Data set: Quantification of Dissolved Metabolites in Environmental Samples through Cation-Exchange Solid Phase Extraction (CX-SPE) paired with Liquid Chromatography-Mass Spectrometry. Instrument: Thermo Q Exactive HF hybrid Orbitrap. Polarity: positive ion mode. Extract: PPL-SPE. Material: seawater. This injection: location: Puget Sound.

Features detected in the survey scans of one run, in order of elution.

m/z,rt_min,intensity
680.480,7.57,2.5e4
182.081,7.57,2.3e4
261.121,7.57,2.2e4
288.144,7.57,2.0e4
217.107,7.57,2.0e4
361.015,7.57,1.8e4
153.090,7.59,8.4e4
180.382,7.59,7.5e4
66.034,7.59,7.0e4
329.279,7.59,4.1e4
449.337,7.59,3.5e4
579.277,7.59,2.6e4
141.963,7.59,1.9e4
67.042,7.60,7.8e4
550.709,7.60,5.0e4
104.969,7.60,4.5e4
474.144,7.60,4.1e4
505.120,7.60,3.9e4
227.139,7.60,3.3e4
202.993,7.60,3.2e4
216.066,7.60,2.8e4
188.128,7.60,2.5e4
113.046,7.60,2.1e4
165.139,7.60,1.8e4
421.200,7.62,9.0e4
405.053,7.62,8.5e4
336.326,7.62,6.9e4
166.975,7.62,6.3e4
163.001,7.62,4.3e4
179.035,7.62,4.0e4
106.948,7.62,3.4e4
180.159,7.62,3.0e4
208.170,7.62,2.7e4
453.189,7.62,2.7e4
371.327,7.62,2.6e4
100.051,7.62,2.3e4
271.152,7.63,1.2e5
115.948,7.63,9.7e4
489.045,7.63,9.3e4
136.994,7.63,5.8e4
